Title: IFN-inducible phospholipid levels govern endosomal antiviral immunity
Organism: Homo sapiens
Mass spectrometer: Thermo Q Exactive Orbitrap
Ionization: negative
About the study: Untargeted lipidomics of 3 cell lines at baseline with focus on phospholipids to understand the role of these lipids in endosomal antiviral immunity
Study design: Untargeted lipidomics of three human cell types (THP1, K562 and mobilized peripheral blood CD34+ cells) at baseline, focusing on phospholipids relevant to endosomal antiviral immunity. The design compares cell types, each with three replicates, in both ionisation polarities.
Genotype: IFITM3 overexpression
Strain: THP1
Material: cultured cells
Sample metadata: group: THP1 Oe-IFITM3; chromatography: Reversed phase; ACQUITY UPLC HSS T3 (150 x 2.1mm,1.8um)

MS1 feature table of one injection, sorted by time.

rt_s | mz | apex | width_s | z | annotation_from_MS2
543 | 305.2499 | 9.5e4 | 5 | 1 |
547 | 255.2337 | 1.9e7 | 5 | 1 |
547 | 391.2902 | 5.5e5 | 475 | - |
547 | 355.1596 | 3.9e5 | 7 | 1 |
547 | 337.2374 | 2.3e5 | 5 | 1 |
547 | 587.5101 | 1.9e5 | 7 | 1 |
547 | 323.2216 | 1.5e5 | 7 | 1 | C17H32NaO4-
547 | 194.9060 | 1.1e5 | 256 | - |
547 | 403.2657 | 1.1e5 | 8 | 1 |
547 | 340.2121 | 1.0e5 | 5 | - |
547 | 371.1546 | 1.0e5 | 5 | 1 |
554 | 389.2925 | 1.3e5 | 4 | 1 |
561 | 281.2497 | 6.7e6 | 5 | 1 |
561 | 392.2934 | 1.3e5 | 471 | - |
561 | 381.1754 | 1.3e5 | 5 | 1 |
561 | 349.2373 | 1.0e5 | 5 | 1 |
561 | 242.1769 | 9.6e4 | 6 | - |
571 | 464.3165 | 3.2e5 | 5 | 1 |
574 | 242.1769 | 1.2e5 | 5 | 1 |
585 | 269.2497 | 3.2e5 | 6 | 1 |
585 | 403.2658 | 2.9e5 | 5 | 1 |
593 | 369.3025 | 1.4e5 | 6 | 1 |
611 | 505.3352 | 9.8e4 | 6 | 1 |
614 | 403.3082 | 2.1e5 | 6 | 1 |
614 | 417.3240 | 2.0e5 | 6 | 1 |
620 | 819.5222 | 1.2e5 | 7 | 1 |
621 | 283.2653 | 1.6e7 | 6 | 1 |
621 | 365.2686 | 5.4e5 | 6 | 1 |
621 | 351.2531 | 5.3e5 | 6 | 1 |
621 | 855.5067 | 3.6e5 | 6 | 1 | PI 36:5, C45H77O13P [M-H]-
621 | 368.2430 | 3.0e5 | 6 | 1 |
621 | 383.1910 | 2.8e5 | 6 | 1 |
621 | 589.5202 | 2.5e5 | 6 | 1 | C36H70NaO4-
621 | 615.5415 | 2.3e5 | 7 | 1 |
621 | 729.6286 | 1.5e5 | 7 | 1 |
621 | 379.2537 | 1.5e5 | 6 | - |
621 | 399.1858 | 1.4e5 | 6 | - |
621 | 493.3408 | 1.3e5 | 6 | - |
621 | 788.5489 | 1.2e5 | 175 | 1 |
621 | 567.5379 | 1.2e5 | 4 | - | C36H71O4-
621 | 433.2564 | 9.6e4 | 7 | 1 |
621 | 341.2240 | 9.5e4 | 6 | - |
625 | 881.5228 | 3.2e5 | 10 | 1 | PI 38:6, C47H79O13P [M-H]-
625 | 309.2813 | 2.0e5 | 7 | 1 |
629 | 459.3289 | 1.9e6 | 8 | 1 |
629 | 505.3350 | 2.1e5 | 8 | 1 |
632 | 1151.7111 | 2.0e5 | 6 | 1 |
632 | 832.6109 | 1.1e5 | 158 | - | C44H86NO8P [M+HCOO]-
636 | 771.5219 | 1.1e5 | 11 | 1 |
636 | 804.6160 | 9.5e4 | 186 | - |
643 | 857.5226 | 8.7e5 | 7 | 1 |
645 | 311.2969 | 1.9e5 | 6 | - |
645 | 807.5072 | 1.1e5 | 8 | 1 | PI 32:1, C41H77O13P [M-H]-
647 | 909.5544 | 1.3e5 | 10 | 1 | PI 40:6, C49H83O13P [M-H]-
650 | 833.5227 | 5.2e5 | 8 | 1 | PI 34:2, C43H79O13P [M-H]-
653 | 883.5382 | 5.5e6 | 7 | 1 |
653 | 729.5668 | 6.2e5 | 59 | - |
653 | 849.5685 | 2.8e5 | 6 | 1 | C48H82O10P-
653 | 965.5418 | 2.1e5 | 7 | 1 |
653 | 968.5153 | 1.7e5 | 7 | 1 |
653 | 790.5999 | 1.6e5 | 173 | 1 |
653 | 951.5259 | 1.5e5 | 7 | 1 | C48H81NaO15P-
653 | 1180.7996 | 1.4e5 | 21 | 1 | C61H114NO20-
653 | 1194.8153 | 1.3e5 | 22 | 1 |
654 | 397.3338 | 2.7e5 | 6 | 1 |
657 | 728.5633 | 1.3e6 | 59 | - | C41H80NO7P [M-H]-
657 | 859.5383 | 9.4e5 | 13 | 1 | PI 36:3, C45H81O13P [M-H]-
657 | 745.5066 | 2.0e5 | 8 | 1 |
657 | 747.5205 | 9.2e4 | 7 | 1 |
659 | 871.5370 | 2.4e5 | 7 | 1 |
660 | 773.5374 | 3.4e5 | 6 | 1 |
661 | 505.3350 | 5.0e5 | 8 | 1 |
661 | 519.3502 | 3.0e5 | 8 | 1 |
661 | 869.5588 | 2.9e5 | 7 | 1 |
661 | 771.5220 | 2.7e5 | 7 | 1 |
661 | 522.3247 | 2.7e5 | 7 | 1 |
661 | 543.3617 | 1.4e5 | 7 | 1 |
663 | 843.5425 | 1.8e5 | 6 | 1 | C45H80O12P-
664 | 909.5543 | 3.8e5 | 7 | 1 | PI 40:6, C49H83O13P [M-H]-
664 | 847.5383 | 1.1e5 | 11 | 1 | PI 35:2, C44H81O13P [M-H]-
668 | 827.5852 | 3.3e5 | 4 | 1 |
668 | 801.5695 | 1.0e5 | 6 | 1 | C44H83O10P [M-H]-
673 | 911.5693 | 2.1e6 | 7 | 1 | PI 40:5, C49H85O13P [M-H]-
674 | 885.5535 | 1.4e7 | 7 | 1 |
674 | 967.5569 | 4.6e5 | 7 | 1 |
674 | 953.5414 | 3.3e5 | 7 | 1 |
674 | 970.5304 | 3.2e5 | 7 | 1 |
674 | 586.3295 | 2.2e5 | 87 | 1 |
674 | 943.5122 | 1.2e5 | 6 | 1 |
674 | 985.4797 | 1.1e5 | 7 | 1 |
675 | 835.5379 | 1.9e6 | 7 | 1 |
675 | 754.5792 | 1.6e5 | 55 | 1 | C43H82NO7P [M-H]-
678 | 459.3287 | 1.0e6 | 11 | - |
680 | 861.5535 | 3.5e6 | 11 | 1 |
680 | 943.5568 | 1.1e5 | 11 | 1 |
680 | 721.5062 | 9.8e4 | 4 | - |
680 | 946.5314 | 9.8e4 | 14 | 1 |
681 | 747.5214 | 7.0e6 | 6 | 1 |
681 | 832.4995 | 2.1e5 | 6 | - |
681 | 815.5094 | 2.1e5 | 6 | - | C41H77NaO12P-
681 | 829.5248 | 1.9e5 | 6 | 1 |
682 | 773.5375 | 4.3e5 | 8 | 1 | PG 36:2, C42H79O10P [M-H]-
682 | 873.5530 | 2.4e5 | 8 | 1 | PI 37:3, C46H83O13P [M-H]-
684 | 311.2968 | 5.0e5 | 7 | 1 |
684 | 337.3126 | 1.8e5 | 6 | 1 |
687 | 887.5693 | 4.9e6 | 15 | 1 |
687 | 969.5722 | 1.6e5 | 15 | 1 |
687 | 972.5471 | 1.5e5 | 17 | 1 |
687 | 955.5568 | 1.3e5 | 8 | - |
689 | 803.5848 | 4.6e5 | 6 | 1 | PG 38:1, C44H85O10P [M-H]-
689 | 326.1890 | 2.6e5 | 295 | - |
689 | 849.5538 | 2.1e5 | 13 | 1 |
691 | 897.5902 | 2.6e5 | 7 | 1 |
692 | 913.5854 | 5.6e5 | 8 | 1 | PI 40:4, C49H87O13P [M-H]-
692 | 871.5745 | 3.3e5 | 7 | 1 |
692 | 738.5113 | 2.1e5 | 8 | 1 |
692 | 340.2044 | 2.0e5 | 297 | - |
694 | 875.5692 | 1.6e5 | 18 | 1 |
695 | 761.5372 | 5.5e5 | 6 | 1 |
696 | 515.3915 | 1.1e5 | 8 | 1 |
699 | 245.8956 | 2.7e5 | 97 | - |
699 | 730.5739 | 1.9e5 | 92 | - |
701 | 901.5854 | 1.7e5 | 10 | 1 | PI 39:3, C48H87O13P [M-H]-
702 | 311.1699 | 1.4e6 | 295 | 1 |
702 | 243.9001 | 6.8e5 | 98 | - |
702 | 297.1541 | 5.5e5 | 294 | - |
702 | 871.6950 | 1.4e5 | 62 | 1 | C49H96N2O8P-
703 | 863.5692 | 2.8e6 | 10 | 1 |
703 | 699.4808 | 1.6e5 | 27 | 1 |
703 | 658.3694 | 9.4e4 | 187 | 1 |
703 | 945.5724 | 9.1e4 | 8 | 1 |
705 | 1175.7824 | 6.3e5 | 6 | 1 | C73H107O12-
705 | 857.6793 | 3.2e5 | 66 | 1 | SM 42:2;O2, C47H93N2O6P [M+HCOO]-
705 | 449.3143 | 2.6e5 | 101 | 1 |
706 | 463.3302 | 1.8e5 | 126 | - |
706 | 740.5270 | 9.4e4 | 13 | 1 |
708 | 890.5886 | 2.9e5 | 15 | 1 |
708 | 1018.7459 | 2.7e5 | 13 | 1 |
708 | 1032.7616 | 2.3e5 | 13 | 1 |
708 | 1035.7338 | 9.1e4 | 13 | 1 |
709 | 775.5528 | 1.5e6 | 6 | 1 | PG 36:1, C42H81O10P [M-H]-
709 | 818.6317 | 3.1e5 | 74 | - | C44H88NO7P [M+HCOO]-
709 | 425.3654 | 2.3e5 | 7 | 1 |
709 | 749.5373 | 2.0e5 | 6 | 1 | PG 34:0, C40H79O10P [M-H]-
709 | 972.7391 | 1.3e5 | 14 | 1 |
709 | 1285.7696 | 1.2e5 | 11 | 1 |
709 | 1271.7535 | 1.0e5 | 11 | 1 |
710 | 832.6492 | 1.1e5 | 62 | 1 | C46H91NO9P-
712 | 508.3516 | 1.2e5 | 183 | - |
712 | 782.5379 | 1.1e5 | 10 | 1 |
713 | 764.5262 | 1.4e5 | 15 | - |
713 | 915.6006 | 1.2e5 | 11 | 1 | PI 40:3, C49H89O13P [M-H]-
713 | 718.4847 | 9.2e4 | 13 | 1 |
715 | 719.5379 | 1.3e5 | 13 | 1 | SM 32:1;O2, C37H75N2O6P [M+HCOO]-
715 | 667.5551 | 1.1e5 | 11 | 1 |
717 | 819.6369 | 1.8e5 | 103 | - |
719 | 833.6313 | 1.0e6 | 6 | 1 | PG 40:0, C46H91O10P [M-H]-
719 | 745.5544 | 1.9e5 | 17 | 1 | SM 34:2;O2, C39H77N2O6P [M+HCOO]-
720 | 1068.6738 | 3.1e5 | 7 | 1 |
720 | 1082.6894 | 2.7e5 | 8 | 1 |
720 | 831.6640 | 1.2e5 | 59 | - |
720 | 1022.6674 | 9.3e4 | 8 | 1 |
722 | 824.5488 | 6.3e5 | 14 | 1 | PC 36:5, C44H78NO8P [M+HCOO]-
722 | 838.5644 | 2.6e5 | 17 | 1 | PC 36:5, C44H78NO8P [M+CH3COO]-
722 | 748.5166 | 1.6e5 | 27 | 1 |
723 | 850.5639 | 3.4e5 | 24 | 1 | PC 38:6, C46H80NO8P [M+HCOO]-
723 | 841.5388 | 1.4e5 | 14 | 1 |
726 | 736.4955 | 7.3e5 | 8 | 1 |
726 | 505.3772 | 5.7e5 | 152 | 1 |
726 | 492.3640 | 3.4e5 | 153 | - |
726 | 439.3811 | 1.3e5 | 7 | - |
726 | 298.1576 | 9.9e4 | 295 | - |
727 | 706.4847 | 1.8e5 | 17 | 1 | C40H70NO7P [M-H]-
729 | 762.5106 | 1.1e6 | 11 | 1 | PE 38:6, C43H74NO8P [M-H]-
731 | 906.6204 | 3.7e5 | 6 | 1 |
731 | 920.6370 | 3.4e5 | 6 | 1 |
731 | 860.6110 | 1.9e5 | 6 | - |
731 | 923.6104 | 1.3e5 | 6 | - |
733 | 774.5328 | 2.6e5 | 32 | 1 | PC 32:2, C40H76NO8P [M+HCOO]-
734 | 766.5426 | 1.8e5 | 11 | 1 |
737 | 365.3439 | 1.9e5 | 7 | 1 |
738 | 800.5486 | 6.9e5 | 24 | 1 | PC 34:3, C42H78NO8P [M+HCOO]-
738 | 817.5392 | 1.4e5 | 25 | 1 |
740 | 814.5646 | 3.0e5 | 35 | 1 | PC 34:3, C42H78NO8P [M+CH3COO]-
740 | 712.4957 | 2.7e5 | 14 | 1 | PE 34:3, C39H72NO8P [M-H]-
741 | 339.3282 | 2.7e5 | 7 | 1 |
743 | 733.5537 | 1.6e5 | 17 | 1 |
744 | 788.5271 | 1.9e5 | 11 | 1 | PE 40:7, C45H76NO8P [M-H]-
745 | 808.5536 | 1.2e5 | 20 | 1 |
745 | 1263.8366 | 1.1e5 | 14 | 1 |
750 | 750.5107 | 1.1e5 | 10 | 1 |
752 | 720.5006 | 7.9e6 | 11 | 1 |
752 | 788.4901 | 3.0e5 | 11 | 1 | C42H72NNaO9P-
752 | 802.5041 | 2.9e5 | 11 | 1 |
752 | 783.4964 | 2.7e5 | 11 | 1 |
754 | 744.5658 | 4.4e5 | 7 | 1 |
754 | 761.5565 | 3.4e5 | 7 | 1 |
754 | 758.5819 | 3.2e5 | 7 | 1 |
754 | 805.4790 | 2.8e5 | 11 | 1 |
754 | 788.5501 | 1.8e5 | 26 | 1 |
755 | 826.5641 | 6.1e5 | 36 | 1 |
755 | 843.5548 | 1.2e5 | 38 | 1 |
759 | 852.5794 | 5.1e5 | 30 | 1 | PC 38:5, C46H82NO8P [M+HCOO]-
759 | 840.5796 | 2.7e5 | 39 | 1 |
759 | 866.5956 | 2.5e5 | 33 | 1 | PC 38:5, C46H82NO8P [M+CH3COO]-
761 | 738.5115 | 5.2e5 | 13 | 1 | C41H73NO8P-
761 | 790.5413 | 4.0e5 | 11 | 1 | PE 40:6, C45H78NO8P [M-H]-
761 | 878.5955 | 1.6e5 | 24 | 1 | PC 40:6, C48H84NO8P [M+HCOO]-
761 | 869.5702 | 9.2e4 | 28 | 1 |
764 | 810.5690 | 4.1e5 | 18 | 1 |
764 | 708.5003 | 1.1e5 | 21 | 1 |
764 | 453.3969 | 1.0e5 | 7 | 1 |
765 | 824.5844 | 1.9e5 | 19 | 1 |
769 | 746.5161 | 2.0e6 | 14 | 1 |
769 | 764.5557 | 3.7e5 | 10 | 1 |
771 | 747.5689 | 2.4e6 | 17 | 1 |
771 | 761.5848 | 1.1e6 | 18 | 1 |
771 | 491.3614 | 9.9e5 | 163 | - |
771 | 737.5414 | 1.2e5 | 17 | 1 |
771 | 687.5446 | 1.1e5 | 17 | 1 |
772 | 696.5004 | 4.2e5 | 18 | 1 |
772 | 751.5357 | 3.1e5 | 21 | 1 |
773 | 767.5219 | 1.3e5 | 19 | 1 |
775 | 776.5480 | 2.8e6 | 25 | 1 |
775 | 709.6130 | 5.8e5 | 14 | 1 |
775 | 692.6227 | 3.3e5 | 12 | 1 |
775 | 772.5284 | 2.0e5 | 18 | 1 |
775 | 706.6386 | 1.6e5 | 11 | 1 |
775 | 844.5351 | 1.2e5 | 23 | 1 |
775 | 682.5940 | 9.6e4 | 12 | - |
776 | 793.5382 | 4.1e5 | 26 | 1 |
776 | 832.5108 | 1.2e5 | 11 | - |
777 | 802.5637 | 3.4e6 | 26 | 1 | PC 34:2, C42H80NO8P [M+HCOO]-
777 | 764.5259 | 3.3e6 | 12 | 1 | PE 38:5, C43H76NO8P [M-H]-
777 | 790.5656 | 1.1e6 | 22 | 1 |
779 | 828.5795 | 1.9e6 | 30 | 1 |
779 | 816.5797 | 1.5e6 | 34 | 1 | PC 34:2, C42H80NO8P [M+CH3COO]-
779 | 842.5951 | 8.5e5 | 33 | 1 |
779 | 688.4952 | 4.1e5 | 18 | 1 |
779 | 858.5524 | 1.7e5 | 23 | 1 |
779 | 383.1763 | 9.3e4 | 293 | 1 |
780 | 734.5153 | 5.6e5 | 19 | 1 |
780 | 819.5545 | 4.9e5 | 26 | 1 |
780 | 870.7075 | 3.9e5 | 12 | 1 |
780 | 884.5672 | 1.9e5 | 30 | 1 |
782 | 714.5110 | 1.3e6 | 17 | 1 | PE 34:2, C39H74NO8P [M-H]-
782 | 856.6919 | 5.3e5 | 12 | 1 |
782 | 873.6814 | 4.7e5 | 8 | 1 |
782 | 845.5708 | 2.7e5 | 32 | 1 |
782 | 822.6168 | 2.4e5 | 36 | 1 |
782 | 846.6609 | 1.8e5 | 8 | 1 |
782 | 792.5362 | 1.5e5 | 26 | - |
782 | 836.5845 | 1.5e5 | 48 | - | C47H83NO9P-
782 | 394.2644 | 1.4e5 | 8 | 1 |
782 | 870.5499 | 1.4e5 | 25 | 1 |
782 | 700.4165 | 1.3e5 | 216 | 1 |
782 | 910.5828 | 1.2e5 | 32 | 1 |
782 | 282.2085 | 9.3e4 | 221 | 1 |
783 | 740.5269 | 1.6e6 | 26 | 1 | PE 36:3, C41H76NO8P [M-H]-
783 | 401.1322 | 9.6e4 | 34 | 1 |
794 | 722.5160 | 3.9e6 | 14 | 1 | C41H74NO7P [M-H]-
794 | 790.5415 | 7.7e5 | 10 | 1 | PE 40:6, C45H78NO8P [M-H]-
794 | 683.5973 | 2.2e5 | 14 | 1 |
794 | 804.5202 | 1.5e5 | 14 | 1 |
794 | 666.6071 | 1.3e5 | 14 | 1 |
794 | 807.4946 | 1.2e5 | 15 | 1 |
795 | 790.5033 | 1.2e5 | 11 | 1 |
795 | 760.5270 | 1.2e5 | 18 | 1 |
795 | 785.5124 | 1.0e5 | 18 | 1 |
798 | 774.5460 | 4.6e5 | 21 | 1 |
801 | 764.5523 | 2.2e5 | 36 | 1 |
801 | 393.3754 | 9.5e4 | 7 | - |
806 | 702.5112 | 1.5e5 | 19 | 1 |
808 | 709.6132 | 1.6e5 | 21 | 1 |
808 | 772.5971 | 1.1e5 | 7 | 1 |
809 | 599.5030 | 9.3e5 | 6 | 1 |
809 | 582.5127 | 5.8e5 | 6 | 1 |
809 | 367.3594 | 5.6e5 | 7 | 1 |
809 | 596.5285 | 2.9e5 | 6 | 1 |
809 | 728.5270 | 2.6e5 | 21 | 1 | PE 35:2, C40H76NO8P [M-H]-
809 | 572.4838 | 1.6e5 | 6 | 1 |
809 | 807.5543 | 1.0e5 | 28 | 1 |
809 | 692.6229 | 1.0e5 | 19 | 1 |
811 | 748.5317 | 6.2e6 | 15 | 1 |
811 | 830.5357 | 2.3e5 | 17 | 1 |
811 | 833.5100 | 2.0e5 | 15 | 1 |
811 | 811.5285 | 1.9e5 | 15 | 1 |
811 | 756.5942 | 1.5e5 | 51 | - | C43H83NO7P-
812 | 816.5205 | 3.0e5 | 14 | 1 |
812 | 734.5399 | 1.3e5 | 30 | 1 |
813 | 812.5844 | 2.6e5 | 33 | 1 | C45H83NO9P-
816 | 672.5004 | 3.7e5 | 18 | 1 |
816 | 736.5302 | 3.0e5 | 22 | - |
816 | 854.5946 | 3.0e5 | 47 | 1 | PC 38:4, C46H84NO8P [M+HCOO]-
818 | 760.5543 | 2.2e5 | 30 | 1 |
819 | 792.5580 | 1.8e6 | 12 | 1 | PE 40:5, C45H80NO8P [M-H]-
819 | 786.5688 | 2.4e5 | 28 | 1 | C42H80NO7P [M+HCOO]-
819 | 880.6108 | 1.8e5 | 29 | 1 | PC 40:5, C48H86NO8P [M+HCOO]-
819 | 868.6106 | 1.5e5 | 48 | 1 | PC 38:4, C46H84NO8P [M+CH3COO]-
820 | 766.5422 | 2.7e6 | 14 | 1 |
820 | 698.5159 | 2.0e6 | 18 | 1 | C39H74NO7P [M-H]-
820 | 800.5851 | 1.4e5 | 26 | 1 |
820 | 834.5309 | 1.1e5 | 12 | 1 |
820 | 826.5998 | 1.1e5 | 33 | 1 |
820 | 848.5459 | 1.0e5 | 14 | 1 |
822 | 852.6153 | 1.5e5 | 32 | 1 |
823 | 838.5998 | 3.4e5 | 35 | 1 | C46H84NO7P [M+HCOO]-
824 | 737.5336 | 1.5e5 | 23 | 1 |
830 | 774.5452 | 1.1e6 | 15 | 1 | C45H77NO7P-
830 | 776.5845 | 2.8e5 | 23 | 1 |
830 | 803.6039 | 1.3e5 | 32 | - |
831 | 818.5950 | 2.9e6 | 29 | 1 |
831 | 844.6105 | 1.6e6 | 34 | 1 | PC 36:2, C44H84NO8P [M+CH3COO]-
831 | 762.5706 | 7.5e5 | 27 | 1 |
831 | 912.5986 | 2.5e5 | 34 | 1 |
831 | 794.5501 | 2.2e5 | 26 | - |
831 | 900.5971 | 1.4e5 | 40 | - |
831 | 736.5558 | 1.4e5 | 27 | - |
833 | 804.5792 | 6.8e6 | 26 | 1 |
833 | 830.5948 | 3.7e6 | 32 | 1 | PC 36:2, C44H84NO8P [M+HCOO]-
833 | 724.5315 | 1.4e6 | 25 | 1 |
833 | 821.5696 | 8.2e5 | 30 | 1 |
833 | 886.5829 | 4.6e5 | 29 | 1 |
833 | 847.5853 | 4.2e5 | 36 | 1 |
833 | 898.5824 | 1.8e5 | 33 | 1 |
833 | 820.5657 | 1.3e5 | 33 | - |
833 | 889.5555 | 9.0e4 | 30 | 1 |
834 | 788.5842 | 6.0e5 | 29 | 1 |
834 | 872.5666 | 3.3e5 | 29 | 1 |
834 | 802.6004 | 2.2e5 | 33 | - |
834 | 683.4262 | 1.2e5 | 195 | - |
835 | 778.5642 | 6.2e5 | 39 | 1 |
835 | 377.2743 | 5.8e5 | 396 | - |
835 | 748.5572 | 1.1e5 | 23 | 1 |
837 | 832.6019 | 5.4e5 | 34 | - |
837 | 795.5541 | 1.6e5 | 30 | 1 |
837 | 381.3750 | 1.0e5 | 8 | 1 |
838 | 716.5264 | 2.3e6 | 19 | 1 |
838 | 814.6000 | 2.0e5 | 47 | - |
838 | 775.6009 | 1.7e5 | 22 | - |
840 | 784.5154 | 1.0e5 | 21 | 1 | C40H76NNaO10P-
845 | 742.5423 | 4.3e6 | 23 | 1 |
845 | 810.5312 | 2.2e5 | 22 | 1 |
845 | 378.2776 | 1.3e5 | 383 | - |
845 | 815.6032 | 9.7e4 | 46 | - |
846 | 686.5156 | 1.5e5 | 22 | 1 | C38H73NO7P-
846 | 827.5210 | 1.3e5 | 23 | 1 |
848 | 792.5818 | 1.5e5 | 53 | - | PC 32:0, C40H80NO8P [M+CH3COO]-
848 | 255.0735 | 9.2e4 | 255 | - |
849 | 824.5457 | 1.6e5 | 25 | 1 |
849 | 369.1604 | 1.4e5 | 269 | - |
849 | 805.5418 | 1.3e5 | 21 | 1 |
849 | 857.6131 | 9.3e4 | 49 | - |
853 | 712.5317 | 1.8e5 | 25 | 1 | C40H76NO7P [M-H]-
855 | 856.6102 | 1.7e5 | 44 | - | PC 38:3, C46H86NO8P [M+HCOO]-
856 | 768.5583 | 8.2e5 | 18 | 1 | PE 38:3, C43H80NO8P [M-H]-
859 | 776.5624 | 2.0e6 | 14 | 1 | C45H80NO7P [M-H]-
859 | 858.5661 | 1.0e5 | 14 | 1 |
859 | 844.5502 | 9.4e4 | 14 | 1 |
860 | 750.5470 | 2.5e6 | 15 | 1 | C43H78NO7P [M-H]-
860 | 832.5517 | 1.3e5 | 14 | 1 |
860 | 818.5387 | 1.2e5 | 15 | 1 |
860 | 835.5261 | 1.1e5 | 17 | 1 |
864 | 738.5478 | 9.1e4 | 34 | 1 | C42H77NO7P-
869 | 794.5776 | 9.9e4 | 17 | 1 |
870 | 730.5426 | 3.3e5 | 20 | 1 | C40H77NO8P-
873 | 627.5347 | 1.1e5 | 6 | 1 |
880 | 700.5318 | 1.8e6 | 20 | 1 | C39H75NO7P-
880 | 840.6161 | 9.1e4 | 34 | 1 |
881 | 768.5199 | 1.1e5 | 18 | 1 | C40H76NNaO9P-
881 | 873.7109 | 9.6e4 | 52 | - |
883 | 782.5354 | 9.5e4 | 18 | 1 |
884 | 395.3909 | 1.9e5 | 7 | 1 |
888 | 726.5476 | 1.4e6 | 21 | 1 | C41H78NO7P [M-H]-
890 | 859.6948 | 1.8e5 | 52 | 1 | SM 42:1;O2, C47H95N2O6P [M+HCOO]-
898 | 752.5633 | 6.6e5 | 27 | 1 | C43H80NO7P [M-H]-
904 | 829.5365 | 1.3e5 | 14 | 1 |
904 | 807.5924 | 1.2e5 | 25 | 1 |
904 | 858.6266 | 1.2e5 | 25 | - | PC 38:2, C46H88NO8P [M+HCOO]-
904 | 807.5536 | 9.5e4 | 14 | - |
905 | 744.5582 | 2.9e6 | 20 | 1 |
905 | 826.5620 | 1.7e5 | 20 | 1 |
905 | 849.6014 | 1.2e5 | 18 | 1 |
906 | 812.5473 | 1.8e5 | 21 | 1 |
908 | 393.1734 | 9.3e4 | 294 | - |
911 | 790.6003 | 7.6e5 | 25 | 1 |
911 | 804.6160 | 3.5e5 | 25 | 1 |
911 | 816.6161 | 2.4e5 | 22 | - | C44H86NO7P [M+HCOO]-
911 | 770.5739 | 9.7e4 | 22 | - | C43H82NO8P [M-H]-
912 | 832.6110 | 9.5e5 | 20 | 1 |
912 | 846.6266 | 5.0e5 | 20 | 1 | PC 36:1, C44H86NO8P [M+CH3COO]-
912 | 764.5847 | 1.6e5 | 22 | 1 |
913 | 860.6412 | 1.1e5 | 14 | 1 |
913 | 914.6148 | 1.1e5 | 18 | 1 |
915 | 834.6232 | 3.2e5 | 15 | 1 |
915 | 714.5475 | 1.7e5 | 20 | 1 | C40H78NO7P [M-H]-
915 | 817.6190 | 1.2e5 | 21 | - |
915 | 830.6324 | 1.1e5 | 21 | 1 |
918 | 201.9411 | 2.2e5 | 7 | - |
919 | 158.9752 | 2.7e6 | 8 | 1 |
